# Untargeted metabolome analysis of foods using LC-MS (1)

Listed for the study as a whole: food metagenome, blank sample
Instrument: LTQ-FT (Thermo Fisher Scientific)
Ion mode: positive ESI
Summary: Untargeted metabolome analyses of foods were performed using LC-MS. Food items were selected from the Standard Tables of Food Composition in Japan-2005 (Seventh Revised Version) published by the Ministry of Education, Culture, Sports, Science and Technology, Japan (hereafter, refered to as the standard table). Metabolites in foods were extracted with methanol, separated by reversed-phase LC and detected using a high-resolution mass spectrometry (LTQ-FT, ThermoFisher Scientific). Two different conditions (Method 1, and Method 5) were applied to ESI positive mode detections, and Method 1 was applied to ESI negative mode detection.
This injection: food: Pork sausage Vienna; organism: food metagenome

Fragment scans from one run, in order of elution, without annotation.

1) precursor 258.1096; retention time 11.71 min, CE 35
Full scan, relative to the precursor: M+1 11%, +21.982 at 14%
104.0142 [100.0]

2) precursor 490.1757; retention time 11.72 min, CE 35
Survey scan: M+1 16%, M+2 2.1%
147.9326 [82.8]
365.1730 [100.0]

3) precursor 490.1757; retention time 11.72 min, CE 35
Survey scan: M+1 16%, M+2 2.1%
148.0550 [34.1]
149.1774 [6.4]
241.1746 [1.6]
330.2597 [7.0]
366.1999 [100.0]
473.3674 [12.2]

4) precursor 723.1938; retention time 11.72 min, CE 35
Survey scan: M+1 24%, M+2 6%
381.1666 [11.8]
399.0453 [17.2]
525.3481 [8.9]
616.5133 [100.0]
647.8973 [46.4]

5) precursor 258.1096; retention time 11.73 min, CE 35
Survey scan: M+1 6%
103.9303 [100.0]

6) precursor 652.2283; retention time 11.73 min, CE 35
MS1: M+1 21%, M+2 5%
311.3429 [19.9]
324.8741 [54.6]
325.9349 [100.0]
377.9127 [8.2]
473.2250 [20.7]
486.8049 [26.8]
490.8756 [8.0]
505.7334 [22.4]
528.1248 [91.8]
537.3604 [19.4]
635.3306 [32.9]

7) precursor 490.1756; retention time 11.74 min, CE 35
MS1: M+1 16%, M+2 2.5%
148.0284 [100.0]
149.1359 [58.9]
264.8965 [19.7]
365.1903 [27.2]
371.1801 [4.2]
473.1995 [10.2]

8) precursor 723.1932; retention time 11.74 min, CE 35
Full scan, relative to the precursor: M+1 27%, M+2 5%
287.7685 [40.2]
315.2402 [35.1]
381.0596 [14.8]
420.2872 [28.0]
477.0057 [12.2]
525.5227 [21.4]
526.4025 [19.7]
529.2697 [13.3]
618.5777 [18.4]
620.0673 [32.7]
675.7851 [42.0]
689.4851 [100.0]

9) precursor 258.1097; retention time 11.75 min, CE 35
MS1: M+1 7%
103.9283 [100.0]

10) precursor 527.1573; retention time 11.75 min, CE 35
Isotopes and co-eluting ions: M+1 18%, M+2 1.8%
203.1703 [1.3]
305.1642 [2.0]
347.1367 [49.7]
348.1958 [3.3]
365.1896 [100.0]
366.2250 [3.5]
407.1411 [1.6]
467.2599 [22.6]
468.2154 [2.9]
509.2558 [19.2]
510.4052 [1.9]

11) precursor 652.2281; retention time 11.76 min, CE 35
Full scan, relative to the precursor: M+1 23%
324.8389 [100.0]
326.0016 [51.1]
439.7929 [14.3]
486.9412 [86.9]
487.7167 [16.0]
490.3750 [21.9]
491.3029 [10.1]
528.1147 [20.9]
635.1031 [20.3]

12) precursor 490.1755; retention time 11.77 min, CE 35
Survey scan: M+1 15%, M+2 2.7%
148.1460 [100.0]
149.0937 [73.8]
250.9105 [7.0]
336.3067 [9.1]
365.1313 [16.3]
366.1938 [95.3]
367.2150 [5.0]
412.7089 [4.4]

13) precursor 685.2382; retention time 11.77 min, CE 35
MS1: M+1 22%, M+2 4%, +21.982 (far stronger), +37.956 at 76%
199.0850 [91.0]
671.3637 [100.0]

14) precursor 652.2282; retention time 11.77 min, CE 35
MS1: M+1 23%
252.2033 [9.3]
288.8853 [4.5]
306.6739 [9.5]
310.2996 [16.5]
324.9232 [100.0]
326.0098 [49.4]
343.8772 [18.1]
421.0956 [10.1]
485.7604 [6.1]
486.7535 [29.3]
487.9009 [30.5]
488.5477 [3.9]
489.3409 [5.4]
490.0987 [13.0]
504.7702 [15.6]
524.8414 [5.8]
527.2951 [45.9]
528.3503 [56.2]

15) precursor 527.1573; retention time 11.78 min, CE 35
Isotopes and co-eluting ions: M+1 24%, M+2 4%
305.2363 [3.6]
347.1432 [41.6]
348.1257 [2.6]
365.1703 [100.0]
366.2618 [3.2]
467.1981 [17.4]
468.4130 [1.3]
479.2747 [1.2]
509.2173 [14.4]
510.3134 [2.2]

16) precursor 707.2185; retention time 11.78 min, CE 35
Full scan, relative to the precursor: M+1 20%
258.9258 [1.1]
305.1859 [1.6]
347.1318 [1.4]
365.1933 [99.1]
366.1409 [61.4]
367.1916 [100.0]
486.0676 [1.1]
690.6406 [1.1]

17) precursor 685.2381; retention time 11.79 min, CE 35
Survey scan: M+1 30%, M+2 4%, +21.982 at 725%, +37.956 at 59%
259.1797 [15.7]
402.9113 [22.1]
522.9951 [51.3]
565.2906 [25.8]
598.7520 [100.0]

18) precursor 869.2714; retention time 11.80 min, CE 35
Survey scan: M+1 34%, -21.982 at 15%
291.2672 [8.3]
365.6857 [28.1]
527.3383 [100.0]
528.4713 [46.2]
546.2314 [17.4]
549.3979 [19.0]
567.4697 [33.6]
702.9722 [17.8]
707.2482 [30.9]
708.3583 [50.5]
765.3793 [8.0]
809.9935 [13.0]
811.4346 [4.9]
824.7812 [12.9]

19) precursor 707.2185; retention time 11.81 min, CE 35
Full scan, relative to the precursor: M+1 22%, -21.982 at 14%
347.4219 [9.6]
348.7748 [6.7]
365.2554 [100.0]
366.2715 [80.8]
367.2731 [89.2]
546.1807 [3.7]
619.1665 [3.9]

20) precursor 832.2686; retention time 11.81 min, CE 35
509.1329 [40.4]
512.6023 [11.5]
527.4374 [67.8]
600.8144 [18.1]
610.1216 [59.8]
619.7068 [54.3]
671.6356 [19.5]
683.6392 [31.3]
731.4259 [100.0]
745.5609 [89.8]
773.8732 [21.0]
788.6443 [26.0]
795.9291 [90.7]

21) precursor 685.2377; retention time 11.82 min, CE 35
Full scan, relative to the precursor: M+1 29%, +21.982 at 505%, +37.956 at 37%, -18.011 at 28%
374.5964 [36.2]
613.5386 [100.0]
625.0039 [96.9]

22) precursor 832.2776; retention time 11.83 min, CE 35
347.3096 [12.2]
703.1940 [100.0]
713.4449 [68.4]
787.2662 [55.7]

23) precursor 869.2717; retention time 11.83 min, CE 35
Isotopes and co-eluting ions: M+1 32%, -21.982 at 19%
391.0056 [55.3]
441.3563 [57.8]
493.4632 [25.8]
706.1282 [5.8]
708.3282 [43.8]
765.8275 [36.1]
767.7666 [70.2]
852.6928 [100.0]

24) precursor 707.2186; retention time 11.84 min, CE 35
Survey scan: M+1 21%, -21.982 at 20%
306.7970 [6.7]
364.0948 [18.8]
365.2309 [100.0]
366.3030 [94.2]
367.2190 [6.1]
527.2754 [5.7]
544.4450 [6.3]
546.2906 [2.2]
547.4446 [6.2]
602.4213 [6.4]
623.5983 [2.7]
690.5564 [13.3]

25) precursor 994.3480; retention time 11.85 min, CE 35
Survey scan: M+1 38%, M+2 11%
550.4393 [31.6]
716.6814 [31.7]
833.1593 [58.6]
846.9742 [58.9]
877.7313 [100.0]
889.4442 [87.8]
949.6987 [76.6]

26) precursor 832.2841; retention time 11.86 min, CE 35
435.4532 [100.0]
473.7669 [25.1]
509.5303 [70.0]
701.9189 [35.9]
745.9025 [23.0]
787.7923 [91.1]

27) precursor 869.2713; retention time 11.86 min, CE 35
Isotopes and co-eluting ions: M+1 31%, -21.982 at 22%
375.1804 [12.8]
613.6686 [100.0]
707.5443 [38.3]
765.8453 [23.5]

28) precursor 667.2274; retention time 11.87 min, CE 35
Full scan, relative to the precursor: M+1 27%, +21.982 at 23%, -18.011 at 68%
346.8032 [55.5]
422.0952 [100.0]
530.3902 [80.5]

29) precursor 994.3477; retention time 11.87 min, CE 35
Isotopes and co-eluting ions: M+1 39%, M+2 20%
447.9616 [100.0]

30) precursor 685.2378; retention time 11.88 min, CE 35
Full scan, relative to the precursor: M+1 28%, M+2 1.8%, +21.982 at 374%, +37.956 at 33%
462.7736 [80.6]
624.4144 [100.0]
666.3763 [88.5]

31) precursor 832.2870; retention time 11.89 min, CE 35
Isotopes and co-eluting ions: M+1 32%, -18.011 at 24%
398.3467 [100.0]
509.2413 [10.1]
509.9131 [17.7]
743.8406 [15.9]

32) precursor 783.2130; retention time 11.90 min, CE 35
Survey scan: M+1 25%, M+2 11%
782.9963 [100.0]

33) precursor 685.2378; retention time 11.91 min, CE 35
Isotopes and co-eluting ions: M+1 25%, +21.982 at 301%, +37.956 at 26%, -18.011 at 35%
479.1946 [100.0]
627.4147 [59.2]
639.4646 [37.0]
663.8996 [85.1]

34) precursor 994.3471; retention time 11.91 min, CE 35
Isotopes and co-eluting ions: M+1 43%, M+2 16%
671.3609 [100.0]
712.4901 [10.9]
833.4762 [55.6]

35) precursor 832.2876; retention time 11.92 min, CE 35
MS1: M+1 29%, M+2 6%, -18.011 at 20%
243.8435 [100.0]
399.9413 [24.7]
593.6899 [30.1]
669.0794 [11.7]
671.5737 [19.4]

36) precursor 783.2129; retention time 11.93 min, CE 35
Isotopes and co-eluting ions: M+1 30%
298.5710 [47.9]
355.5196 [66.1]
472.2864 [100.0]
745.3456 [53.5]

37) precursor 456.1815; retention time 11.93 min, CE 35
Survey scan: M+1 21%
193.0611 [26.0]
294.1486 [31.3]
301.9875 [10.1]
420.4372 [13.7]
437.1630 [74.8]
438.2385 [100.0]

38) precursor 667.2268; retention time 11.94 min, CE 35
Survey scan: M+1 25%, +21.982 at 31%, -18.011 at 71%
207.1775 [25.7]
503.2682 [100.0]
530.3751 [43.8]
650.1368 [46.4]

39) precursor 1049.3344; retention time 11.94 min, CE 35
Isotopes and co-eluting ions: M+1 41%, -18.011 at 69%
681.5694 [100.0]
913.7896 [75.6]

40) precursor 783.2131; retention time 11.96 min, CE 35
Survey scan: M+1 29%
723.8038 [38.9]
737.6876 [25.6]
742.4866 [100.0]

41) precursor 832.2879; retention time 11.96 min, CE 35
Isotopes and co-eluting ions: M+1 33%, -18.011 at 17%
336.1299 [92.2]
347.2877 [26.6]
351.0634 [14.5]
509.5687 [28.6]
551.4058 [61.9]
795.4542 [100.0]

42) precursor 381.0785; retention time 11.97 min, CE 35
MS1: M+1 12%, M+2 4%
201.0400 [100.0]
219.0135 [61.4]
227.0764 [13.6]
252.2505 [14.9]
345.2085 [3.7]
363.1278 [9.6]

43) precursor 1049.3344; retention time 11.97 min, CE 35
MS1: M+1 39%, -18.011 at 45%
617.8847 [80.2]
791.8085 [100.0]

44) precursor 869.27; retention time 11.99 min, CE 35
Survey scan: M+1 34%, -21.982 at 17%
345.0301 [35.6]
479.3929 [47.2]
545.1105 [36.3]
689.3414 [91.5]
695.7667 [11.2]
707.3458 [100.0]
809.2023 [45.5]
824.9492 [17.6]

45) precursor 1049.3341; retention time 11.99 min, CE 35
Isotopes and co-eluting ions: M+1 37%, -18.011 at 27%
545.1879 [55.0]
848.0173 [100.0]

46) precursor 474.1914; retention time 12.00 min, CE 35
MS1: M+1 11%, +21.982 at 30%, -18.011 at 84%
285.9560 [20.0]
306.2825 [18.2]
361.7093 [100.0]
456.4542 [54.8]

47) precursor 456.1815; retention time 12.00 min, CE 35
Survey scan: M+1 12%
276.0688 [31.0]
277.0963 [14.5]
294.0902 [100.0]
313.7982 [22.2]
353.2100 [5.6]
396.2652 [8.0]
438.1251 [76.5]

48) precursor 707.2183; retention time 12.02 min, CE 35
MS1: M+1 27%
263.1713 [1.2]
346.9196 [1.7]
365.1722 [100.0]
382.0414 [2.3]
397.2501 [2.4]
489.1528 [2.7]
527.0900 [4.9]
543.2950 [1.8]
544.4313 [9.8]
545.3224 [9.3]
546.2252 [1.9]

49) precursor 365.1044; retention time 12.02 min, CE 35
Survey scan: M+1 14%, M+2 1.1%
185.0493 [66.8]
202.9753 [100.0]
305.1870 [3.6]
347.2152 [10.9]

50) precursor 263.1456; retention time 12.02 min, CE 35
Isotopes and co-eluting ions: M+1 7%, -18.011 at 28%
131.9622 [100.0]

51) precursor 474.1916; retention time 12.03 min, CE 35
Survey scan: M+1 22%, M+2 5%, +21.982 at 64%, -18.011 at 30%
142.2374 [19.7]
205.7570 [79.9]
437.8138 [100.0]
455.3246 [43.7]

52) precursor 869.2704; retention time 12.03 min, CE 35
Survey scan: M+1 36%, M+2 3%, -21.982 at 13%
295.1634 [13.3]
527.2139 [100.0]
707.4551 [18.6]
822.8245 [73.1]

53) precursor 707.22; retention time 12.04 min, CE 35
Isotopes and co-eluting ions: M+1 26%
257.0749 [3.9]
365.2404 [100.0]
380.3281 [9.6]
383.1784 [14.2]
439.8491 [10.6]
465.2125 [6.6]
543.2535 [27.2]
544.2141 [42.0]
545.1835 [20.3]
591.7842 [3.2]

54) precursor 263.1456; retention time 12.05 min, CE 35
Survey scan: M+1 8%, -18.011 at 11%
131.9522 [100.0]

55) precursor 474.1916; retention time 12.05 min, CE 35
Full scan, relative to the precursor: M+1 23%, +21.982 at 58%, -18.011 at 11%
128.9483 [14.3]
358.2775 [100.0]

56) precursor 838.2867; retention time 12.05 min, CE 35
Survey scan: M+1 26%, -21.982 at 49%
507.6722 [100.0]
583.5984 [86.7]
595.4848 [40.7]
662.6459 [71.0]
665.7654 [35.5]
794.1382 [38.5]

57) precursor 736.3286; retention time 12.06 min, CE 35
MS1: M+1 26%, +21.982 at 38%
393.8398 [89.9]
449.3418 [8.5]
492.5266 [41.5]
569.0003 [40.9]
605.3263 [86.6]
695.5547 [100.0]
707.2701 [14.5]
718.3113 [55.6]

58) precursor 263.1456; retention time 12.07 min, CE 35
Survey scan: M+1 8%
132.0306 [100.0]

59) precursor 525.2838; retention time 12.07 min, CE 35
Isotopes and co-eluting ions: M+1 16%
263.0184 [100.0]
392.7759 [5.1]
393.7592 [85.4]
506.6505 [1.2]

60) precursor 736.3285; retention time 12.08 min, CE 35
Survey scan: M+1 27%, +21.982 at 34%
519.7278 [100.0]
